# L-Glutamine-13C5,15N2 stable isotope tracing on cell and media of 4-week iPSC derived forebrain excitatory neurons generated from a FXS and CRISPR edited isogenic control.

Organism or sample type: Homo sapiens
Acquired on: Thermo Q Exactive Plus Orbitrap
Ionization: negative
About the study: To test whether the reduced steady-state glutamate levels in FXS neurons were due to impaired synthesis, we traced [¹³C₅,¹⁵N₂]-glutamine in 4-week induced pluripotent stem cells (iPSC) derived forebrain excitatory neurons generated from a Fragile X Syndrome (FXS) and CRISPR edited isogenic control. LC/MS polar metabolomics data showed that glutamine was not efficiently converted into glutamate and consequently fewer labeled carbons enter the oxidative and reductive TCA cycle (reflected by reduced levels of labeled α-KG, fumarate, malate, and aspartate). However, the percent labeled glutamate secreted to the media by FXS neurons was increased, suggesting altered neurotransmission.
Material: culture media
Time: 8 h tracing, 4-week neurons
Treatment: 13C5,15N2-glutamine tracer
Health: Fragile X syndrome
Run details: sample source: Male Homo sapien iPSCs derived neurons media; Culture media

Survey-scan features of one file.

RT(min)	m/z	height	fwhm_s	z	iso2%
7.37	150.066	5.5e5	6	-	-
7.37	173.046	5.5e5	4	-	-
7.37	144.056	5.5e5	6	1	-
7.37	162.066	5.3e5	6	-	-
7.37	133.040	5.0e5	6	-	-
7.37	116.024	4.7e5	6	-	-
7.37	78.958	4.4e5	20	-	-
7.37	149.046	4.2e5	6	-	-
7.37	216.089	4.2e5	6	-	-
7.37	201.078	4.2e5	6	-	-
7.37	184.062	4.0e5	6	-	-
7.37	146.071	4.0e5	6	-	-
7.37	225.089	3.5e5	3	-	-
7.37	177.078	3.5e5	6	-	-
7.37	185.082	3.3e5	6	-	-
7.37	228.089	3.1e5	3	-	-
7.37	174.078	3.0e5	4	-	-
7.37	128.932	3.0e5	16	-	-
7.37	241.084	2.8e5	4	-	-
7.37	123.019	2.8e5	6	-	-
7.37	196.064	2.8e5	13	-	-
7.37	158.046	2.7e5	6	-	-
7.37	150.030	2.5e5	6	-	-
7.37	200.094	2.4e5	6	-	-
7.37	230.105	2.4e5	4	-	-
7.37	138.030	2.3e5	10	-	-
7.37	255.100	2.3e5	4	-	-
7.37	237.091	2.3e5	4	-	-
7.37	243.100	2.3e5	4	-	-
7.37	226.073	2.2e5	4	-	-
7.37	147.030	2.1e5	6	-	-
7.37	217.072	1.9e5	6	-	-
7.37	240.089	1.8e5	4	-	-
7.37	224.094	1.8e5	4	-	-
7.37	239.105	1.8e5	3	-	-
7.37	267.100	1.7e5	4	-	-
7.39	246.057	4.8e5	20	1	41
7.39	252.942	2.8e5	17	-	-
7.39	346.892	2.2e5	16	-	-
7.39	286.881	1.7e5	12	-	-
7.42	292.892	2.7e5	16	-	-
7.42	112.998	2.6e5	14	-	-
7.44	136.051	5.2e5	6	-	-
7.44	108.019	2.9e5	6	-	-
7.44	215.010	1.8e5	32	-	-
7.46	87.007	5.4e5	19	-	-
7.46	116.034	5.0e5	12	-	-
7.46	131.889	4.6e5	12	-	-
7.46	88.003	4.2e5	19	-	-
7.46	134.048	4.1e5	14	-	-
7.46	102.018	3.7e5	22	-	-
7.46	160.061	3.1e5	12	-	-
7.46	364.890	3.0e5	19	1	-
7.46	176.056	2.5e5	10	-	-
7.46	130.050	2.0e5	14	-	-
7.46	215.020	1.7e5	13	-	-
7.47	268.902	1.6e5	20	-	-
7.49	280.104	1.3e6	13	1	-
7.49	309.096	9.0e5	5	1	8
7.49	361.008	8.6e5	5	1	7
7.49	129.018	8.2e5	13	-	-
7.49	377.086	5.9e5	22	-	-
7.49	318.011	4.9e5	6	-	-
7.49	282.034	4.7e5	6	-	-
7.49	191.019	3.3e5	12	-	-
7.49	290.089	3.2e5	9	1	-
7.49	192.066	3.0e5	29	-	-
7.49	158.081	2.9e5	23	-	-
7.49	150.886	2.5e5	7	-	-
7.49	163.839	2.5e5	9	-	-
7.49	187.097	2.0e5	36	-	-
7.49	438.985	1.7e5	4	1	-
7.49	166.834	1.7e5	22	-	-
7.49	270.798	1.6e5	7	-	-
7.49	275.054	3.1e5	9	1	35
7.49	360.012	2.1e5	5	-	-
7.51	119.034	6.4e5	17	-	-
7.51	105.018	6.3e5	17	-	-
7.51	160.841	4.9e5	11	-	-
7.51	132.867	2.9e5	19	-	-
7.51	368.125	1.6e5	10	-	-
7.52	369.121	5.3e5	19	-	-
7.54	226.996	9.4e5	7	1	33
7.54	75.007	7.9e5	74	-	-
7.54	162.838	5.2e5	10	-	-
7.54	292.073	2.1e5	16	-	-
7.54	169.833	1.8e5	7	-	-
7.54	167.836	1.8e5	7	-	-
7.54	228.089	2.2e5	3	-	-
7.54	225.089	1.8e5	3	-	-
7.56	91.029	1.2e6	10	-	-
7.56	101.023	9.1e5	9	-	-
7.56	197.807	6.7e5	10	-	-
7.56	81.044	6.1e5	9	-	-
7.56	71.012	5.2e5	6	-	-
7.56	195.810	4.9e5	9	-	-
7.56	199.805	2.9e5	9	-	-
7.58	108.019	4.0e5	7	-	-
7.58	93.008	3.9e5	10	-	-
7.58	152.046	2.4e5	9	-	-
7.61	293.011	4.5e5	13	1	35
7.63	131.035	1.2e6	4	-	-
7.63	74.023	1.1e6	10	-	-
7.63	157.051	9.0e5	10	-	-
7.63	176.009	4.7e5	9	-	-
7.63	183.067	2.2e5	10	-	-
7.63	212.094	2.0e5	9	-	-
7.63	178.006	1.6e5	7	-	-
7.66	353.090	2.1e5	9	1	-
7.66	259.091	6.1e5	7	-	-
7.68	193.065	1.1e6	10	1	4
7.68	306.101	4.5e5	11	1	-
7.68	200.053	3.2e5	9	-	-
7.68	72.008	2.5e5	14	-	-
7.68	212.054	1.9e5	9	-	-
7.70	165.040	1.3e6	14	1	-
7.70	122.063	3.3e5	13	-	-
7.73	136.051	5.5e5	6	-	-
7.73	271.103	3.5e5	8	1	-
7.75	169.097	2.7e5	14	-	-
7.75	78.958	2.2e5	10	-	-
7.75	141.979	1.7e5	14	-	-
7.77	121.051	1.4e6	7	-	-
7.77	118.040	1.4e6	7	-	-
7.77	130.040	1.3e6	7	-	-
7.77	175.062	1.2e6	6	-	-
7.77	105.045	1.2e6	7	-	-
7.77	107.024	1.2e6	6	-	-
7.77	171.067	1.2e6	7	-	-
7.77	159.067	1.2e6	7	-	-
7.77	82.040	1.1e6	6	-	-
7.77	123.055	1.1e6	9	-	-
7.77	110.035	1.1e6	6	-	-
7.77	124.051	1.1e6	7	-	-
7.77	108.019	1.1e6	6	-	-
7.77	186.078	1.0e6	7	-	-
7.77	99.019	1.0e6	6	-	-
7.77	93.008	9.3e5	6	-	-
7.77	107.043	9.1e5	7	-	-
7.77	95.024	8.8e5	6	-	-
7.77	162.066	8.1e5	7	-	-
7.77	189.078	7.4e5	7	-	-
7.77	177.078	7.2e5	6	-	-
7.77	125.035	7.0e5	6	-	-
7.77	187.062	7.0e5	7	-	-
7.77	149.046	6.9e5	6	-	-
7.77	138.066	6.8e5	6	-	-
7.77	172.062	6.6e5	7	-	-
7.77	198.078	6.3e5	7	-	-
7.77	137.035	6.3e5	7	-	-
7.77	111.019	6.0e5	6	-	-
7.77	116.024	5.9e5	7	-	-
7.77	97.039	5.7e5	9	-	-
7.77	111.055	5.7e5	11	-	-
7.77	164.046	5.6e5	6	-	-
7.77	146.035	5.2e5	7	-	-
7.77	160.051	5.1e5	7	-	-
7.77	314.126	5.1e5	24	1	-
7.77	150.030	5.1e5	6	-	-
7.77	173.082	5.0e5	7	-	-
7.77	144.056	5.0e5	10	-	-
7.77	114.019	4.9e5	6	-	-
7.77	152.045	4.8e5	6	-	-
7.77	119.024	4.8e5	7	-	-
7.77	146.071	4.7e5	9	-	-
7.77	201.078	4.7e5	7	-	-
7.77	166.061	4.5e5	7	-	-
7.77	216.089	4.4e5	7	-	-
7.77	108.056	4.2e5	7	-	-
7.77	184.062	4.2e5	7	-	-
7.77	214.073	4.1e5	7	-	-
7.77	139.050	4.1e5	7	-	-
7.77	135.055	4.1e5	7	-	-
7.77	134.071	4.0e5	6	-	-
7.77	160.062	4.0e5	6	-	-
7.77	190.073	3.8e5	7	-	-
7.77	158.046	3.8e5	7	-	-
7.77	113.034	3.7e5	9	-	-
7.77	213.089	3.7e5	7	-	-
7.77	94.029	3.6e5	14	-	-
7.77	96.055	3.5e5	6	-	-
7.77	140.046	3.5e5	6	-	-
7.77	228.089	3.5e5	3	-	-
7.77	123.019	3.5e5	7	-	-
7.77	151.050	3.5e5	7	-	-
7.77	96.008	3.4e5	6	-	-
7.77	212.094	3.3e5	7	-	-
7.77	203.093	3.3e5	7	-	-
7.77	135.030	3.3e5	6	-	-
7.77	178.062	3.3e5	6	-	-
7.77	225.089	3.2e5	3	-	-
7.77	210.078	3.1e5	9	-	-
7.77	204.089	3.0e5	7	-	-
7.77	205.072	3.0e5	7	-	-
7.77	165.077	2.9e5	6	-	-
7.77	164.082	2.8e5	6	-	-
7.77	185.082	2.8e5	9	-	-
7.77	200.094	2.7e5	7	-	-
7.77	98.035	2.7e5	6	-	-
7.77	161.082	2.7e5	7	-	-
7.77	137.046	2.7e5	6	-	-
7.77	99.008	2.6e5	44	-	-
7.77	230.105	2.6e5	3	-	-
7.77	176.082	2.5e5	6	-	-
7.77	162.078	2.5e5	6	-	-
7.77	155.036	2.4e5	6	-	-
7.77	89.013	2.4e5	7	-	-
7.77	158.035	2.4e5	7	-	-
7.77	79.029	2.3e5	6	-	-
7.77	142.040	2.3e5	6	-	-
7.77	243.100	2.2e5	3	-	-
7.77	239.105	2.1e5	3	-	-
7.77	211.074	2.1e5	9	-	-
7.77	218.068	2.0e5	6	-	-
7.77	191.093	1.9e5	7	-	-
7.77	232.084	1.9e5	3	-	-
7.77	100.003	1.8e5	9	-	-
7.77	203.057	1.8e5	6	-	-
7.77	221.104	1.7e5	14	-	-
7.77	180.077	1.7e5	7	-	-
7.77	95.060	1.7e5	7	-	-
7.78	241.084	1.8e5	4	-	-
7.78	224.094	1.7e5	9	-	-
7.80	71.013	1.1e6	14	-	-
7.80	130.061	1.1e6	13	-	-
7.80	283.114	3.0e5	8	-	-
7.80	220.101	8.9e5	33	-	-
7.80	310.126	6.3e5	9	1	3
7.80	359.120	2.9e5	15	1	-
7.82	328.117	1.8e5	14	-	-
7.83	387.166	3.7e5	10	1	-
7.85	119.034	7.3e5	21	-	-
7.85	197.022	4.9e5	17	-	-
7.85	242.080	4.3e5	19	1	-
7.85	242.052	2.6e5	20	-	-
7.85	547.170	1.1e6	17	1	-
7.85	546.174	2.5e5	17	-	-
7.87	195.050	1.3e6	21	1	-
7.87	318.096	1.1e6	16	1	2
7.87	256.096	5.9e5	16	1	16
7.87	237.124	5.7e5	56	1	-
7.87	305.125	4.7e5	9	-	-
7.87	83.013	2.9e5	36	-	-
7.87	152.046	1.7e5	7	-	-
7.87	237.091	2.2e5	21	-	-
7.87	255.100	2.2e5	10	-	-
7.87	242.105	1.8e5	9	-	-
7.87	226.073	1.6e5	9	-	-
7.89	114.055	1.3e6	30	1	-
7.89	90.008	8.6e5	6	-	-
7.89	76.969	8.6e5	36	-	-
7.89	85.028	7.2e5	31	-	-
7.89	87.007	6.7e5	40	-	-
7.89	160.081	4.6e5	21	-	-
7.89	128.047	3.1e5	6	-	-
7.89	95.013	1.7e5	26	-	-
7.92	121.028	8.7e5	30	-	-
7.92	143.034	6.5e5	31	-	-
7.92	148.065	5.3e5	7	-	-
7.92	96.976	2.7e5	100	-	-
7.92	445.083	2.6e5	14	1	-
7.94	165.019	1.0e6	20	1	-
7.94	154.076	5.9e5	7	-	-
7.94	409.176	5.5e5	9	1	-
7.94	325.126	5.4e5	13	1	24
7.94	331.141	5.2e5	13	-	-
7.94	116.050	3.6e5	17	-	-
7.94	288.076	2.8e5	12	-	-
7.94	97.028	2.0e5	31	-	-
7.94	383.101	1.9e5	15	1	7
7.94	114.027	1.7e5	28	-	-
7.94	191.066	1.7e5	28	-	-
7.94	111.008	1.7e5	43	-	-
7.94	555.155	2.7e5	10	1	6
7.94	326.139	2.4e5	20	-	-
7.96	149.068	1.3e6	18	1	-
7.96	148.071	9.0e5	18	-	-
7.96	133.064	5.4e5	20	-	-
7.96	108.011	5.2e5	14	-	-
7.96	326.122	5.0e5	13	1	8
7.96	125.023	4.4e5	28	-	-
7.96	128.047	4.3e5	7	-	-
7.96	321.121	2.9e5	19	-	-
7.96	175.024	2.8e5	17	-	-
7.96	132.046	2.5e5	18	-	-
7.96	149.062	2.1e5	10	-	-
7.99	346.056	5.1e5	26	-	-
7.99	320.124	3.4e5	17	-	-
7.99	129.031	2.4e5	7	-	-
7.99	326.038	2.3e5	21	-	-
7.99	340.122	2.3e5	11	1	-
8.01	175.062	1.3e6	4	-	-
8.01	121.040	1.3e6	7	-	-
8.01	105.045	1.3e6	4	-	-
8.01	186.078	1.3e6	4	-	-
8.01	123.055	1.3e6	6	-	-
8.01	90.008	1.2e6	4	-	-
8.01	147.067	1.2e6	6	-	-
8.01	95.024	1.1e6	4	-	-
8.01	162.066	1.1e6	4	-	-
8.01	99.019	1.1e6	6	-	-
8.01	125.035	1.0e6	4	-	-
8.01	149.046	1.0e6	6	-	-
8.01	189.078	9.8e5	4	-	-
8.01	202.072	9.3e5	6	-	-
8.01	86.023	8.7e5	6	-	-
8.01	137.035	8.6e5	4	-	-
8.01	187.062	8.3e5	4	-	-
8.01	74.023	8.1e5	16	-	-
8.01	173.046	8.1e5	6	-	-
8.01	144.056	7.4e5	4	-	-
8.01	138.066	7.4e5	4	-	-
8.01	111.055	7.3e5	6	-	-
8.01	184.062	7.1e5	4	-	-
8.01	111.019	7.1e5	4	-	-
8.01	112.050	6.9e5	43	-	-
8.01	127.050	6.3e5	20	-	-
8.01	166.061	6.2e5	4	-	-
8.01	97.039	5.8e5	4	-	-
8.01	152.046	5.6e5	4	-	-
8.01	134.071	5.5e5	4	-	-
8.01	173.082	5.5e5	4	-	-
8.01	139.050	5.1e5	4	-	-
8.01	191.056	5.0e5	6	-	-
8.01	135.055	5.0e5	4	-	-
8.01	96.008	4.8e5	6	-	-
8.01	100.039	4.7e5	7	-	-
8.01	133.040	4.7e5	4	-	-
8.01	113.034	4.6e5	7	-	-
8.01	228.089	4.5e5	4	-	-
8.01	151.050	4.3e5	4	-	-
8.01	96.055	4.0e5	4	-	-
8.01	135.030	4.0e5	6	-	-
8.01	225.089	4.0e5	4	-	-
8.01	193.035	3.9e5	16	-	-
8.01	94.029	3.8e5	6	-	-
8.01	196.062	3.7e5	4	-	-
8.01	159.030	3.7e5	6	-	-
8.01	185.082	3.7e5	6	-	-
8.01	110.024	3.4e5	7	-	-
8.01	200.057	3.4e5	6	-	-
8.01	177.041	3.1e5	6	-	-
8.01	241.084	3.1e5	4	-	-
8.01	125.003	3.0e5	11	-	-
8.01	243.100	2.7e5	3	-	-
8.01	176.056	2.7e5	6	-	-
8.01	229.084	2.6e5	3	-	-
8.01	299.070	2.6e5	9	-	-
8.01	72.992	2.5e5	24	-	-
8.01	168.040	2.5e5	4	-	-
8.01	203.057	2.3e5	6	-	-
8.01	152.064	2.2e5	14	-	-
8.01	239.105	2.1e5	4	-	-
8.01	126.030	2.1e5	6	-	-
8.01	226.073	2.1e5	3	-	-
8.01	232.084	2.1e5	3	-	-
8.01	255.100	2.1e5	4	-	-
8.01	218.068	2.1e5	6	-	-
8.01	115.050	2.0e5	6	-	-
8.01	218.104	2.0e5	4	-	-
8.01	230.105	1.9e5	4	-	-
8.01	244.084	1.8e5	4	-	-
8.01	152.133	1.7e5	9	-	-
8.01	242.105	1.6e5	3	-	-
8.01	230.068	1.6e5	4	-	-
8.03	190.062	2.7e5	7	-	-
8.06	151.062	1.0e6	7	-	-
8.06	152.078	5.6e5	4	-	-
8.06	377.086	4.1e5	13	1	36
8.06	529.159	2.8e5	11	1	-
8.06	87.039	2.4e5	24	-	-
8.06	502.198	1.6e5	17	-	-
8.08	130.050	6.4e5	7	-	-
8.08	305.153	1.9e5	10	-	-
8.11	466.124	6.7e5	11	1	5
8.11	129.031	4.0e5	9	-	-
8.11	488.177	2.2e5	10	-	-
8.11	144.066	2.0e5	37	-	-
8.11	493.193	2.2e5	13	-	-
8.11	487.179	2.1e5	12	-	-
8.13	540.055	1.1e6	18	1	5
8.13	662.103	1.0e6	16	1	7
8.13	404.105	3.1e5	11	-	-
8.13	189.053	2.4e5	30	-	-
8.13	152.081	1.8e5	9	-	-
8.15	99.019	1.3e6	6	-	-
8.15	95.024	1.3e6	7	-	-
8.15	82.040	1.2e6	6	-	-
8.15	110.035	1.2e6	9	-	-
8.15	125.035	9.7e5	9	-	-
8.15	114.018	8.2e5	6	-	-
8.15	111.019	8.1e5	7	-	-
8.15	111.055	8.1e5	6	-	-
8.15	97.039	7.4e5	6	-	-
8.15	138.066	6.9e5	9	-	-
8.15	123.019	6.3e5	9	-	-
8.15	96.008	5.2e5	6	-	-
8.15	135.030	4.9e5	6	-	-
8.15	152.079	3.6e5	10	-	-
8.15	98.035	3.5e5	6	-	-
